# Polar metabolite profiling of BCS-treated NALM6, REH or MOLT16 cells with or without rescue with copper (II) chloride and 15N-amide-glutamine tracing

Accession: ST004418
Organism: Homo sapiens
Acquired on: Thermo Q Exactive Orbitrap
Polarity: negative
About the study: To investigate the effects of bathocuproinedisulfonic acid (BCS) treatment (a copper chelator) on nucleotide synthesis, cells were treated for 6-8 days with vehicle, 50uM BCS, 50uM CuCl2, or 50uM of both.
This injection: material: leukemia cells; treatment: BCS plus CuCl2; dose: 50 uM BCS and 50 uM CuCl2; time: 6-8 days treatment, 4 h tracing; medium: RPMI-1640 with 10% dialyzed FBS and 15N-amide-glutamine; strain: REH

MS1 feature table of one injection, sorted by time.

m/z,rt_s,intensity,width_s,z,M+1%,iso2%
571.016,438,3.8e5,6,-,-,-
350.994,438,3.1e5,8,-,-,-
465.071,438,3.0e5,8,-,-,-
417.049,438,2.3e5,7,-,-,-
258.062,438,2.1e5,11,-,-,-
357.521,438,1.8e5,6,2,67,-
571.061,438,1.7e5,6,-,-,-
165.998,438,2.3e6,7,-,-,-
452.042,438,2.1e6,7,1,20,-
275.022,438,1.6e6,8,1,11,-
273.073,438,1.5e6,9,1,12,-
217.036,438,1.4e6,7,-,-,-
207.052,438,1.4e6,9,-,-,-
293.052,438,1.3e6,9,1,12,-
275.041,438,1.3e6,8,1,15,-
123.058,438,1.3e6,9,-,-,-
140.001,438,1.2e6,9,-,-,-
247.047,438,1.2e6,7,1,10,-
167.006,438,1.1e6,10,-,-,-
115.005,438,1.0e6,4,-,-,-
203.038,438,9.6e5,6,-,-,-
158.016,438,9.4e5,4,-,-,-
135.058,438,9.3e5,12,-,-,-
197.032,438,8.8e5,7,-,-,-
83.014,438,8.1e5,23,-,-,-
155.048,438,7.5e5,9,-,-,-
203.021,438,7.1e5,7,-,-,-
301.068,438,6.7e5,7,-,-,-
187.026,438,6.6e5,7,-,-,-
183.079,438,5.4e5,9,-,-,-
377.054,438,5.3e5,7,-,-,-
465.101,438,5.1e5,7,-,-,-
229.084,438,5.1e5,6,-,-,-
133.042,438,5.0e5,12,-,-,-
123.017,438,4.7e5,10,-,-,-
193.037,438,4.6e5,7,-,-,-
407.064,438,4.4e5,7,-,-,-
244.008,438,4.0e5,6,-,-,-
118.016,438,3.7e5,7,-,-,-
122.009,438,3.6e5,7,-,-,-
149.037,438,3.6e5,9,-,-,-
313.105,438,3.6e5,10,-,-,-
189.042,438,3.6e5,10,-,-,-
494.068,438,3.6e5,9,-,-,-
286.057,438,3.2e5,9,-,-,-
72.993,438,2.9e5,17,-,-,-
447.060,438,2.9e5,8,-,-,-
73.030,438,2.8e5,20,-,-,-
513.046,438,2.7e5,6,-,-,-
511.076,438,2.6e5,6,-,-,-
300.073,438,2.6e5,7,-,-,-
413.067,438,2.1e5,7,-,-,-
579.001,438,2.1e5,9,-,-,-
216.052,438,2.0e5,6,-,-,-
450.062,438,1.9e5,6,-,-,-
108.005,438,1.8e5,26,-,-,-
277.000,438,1.7e5,7,-,-,-
163.053,438,1.7e5,10,-,-,-
280.069,438,1.7e5,6,-,-,-
287.089,438,1.7e5,6,-,-,-
260.078,438,1.7e5,6,-,-,-
338.976,438,1.6e5,25,-,-,-
298.058,438,1.6e5,4,-,-,-
466.085,438,1.6e5,7,-,-,-
381.031,438,1.6e5,7,-,-,-
282.063,438,1.5e5,7,-,-,-
433.064,438,1.5e5,4,-,-,-
342.095,439,9.8e5,8,1,19,-
439.046,439,9.5e5,7,1,19,-
255.063,439,9.0e5,16,1,13,-
291.975,439,6.9e5,41,-,-,-
319.048,439,3.6e5,9,-,-,-
263.041,439,3.3e5,9,-,-,-
292.012,439,3.1e5,7,-,-,-
380.056,439,2.7e5,7,-,-,-
364.961,439,2.3e5,6,-,-,-
347.044,439,2.1e5,6,-,-,-
241.021,439,1.8e6,7,1,12,-
153.021,439,1.5e6,38,-,-,-
150.003,439,1.4e6,7,-,-,-
71.014,439,1.4e6,12,-,-,-
120.072,439,8.0e5,17,-,-,-
201.983,439,7.5e5,10,-,-,-
199.026,439,7.5e5,9,-,-,-
127.005,439,6.7e5,10,-,-,-
201.089,439,6.4e5,20,-,-,-
174.042,439,6.1e5,12,-,-,-
292.068,439,6.0e5,9,-,-,-
273.062,439,5.9e5,16,-,-,-
124.005,439,5.6e5,9,-,-,-
192.053,439,4.8e5,9,-,-,-
381.971,439,4.2e5,7,-,-,-
113.026,439,3.9e5,15,-,-,-
413.085,439,3.8e5,10,-,-,-
126.021,439,3.6e5,19,-,-,-
153.993,439,3.1e5,9,-,-,-
284.042,439,3.1e5,9,-,-,-
98.025,439,3.0e5,61,-,-,-
277.057,439,3.0e5,10,-,-,-
215.068,439,3.0e5,10,-,-,-
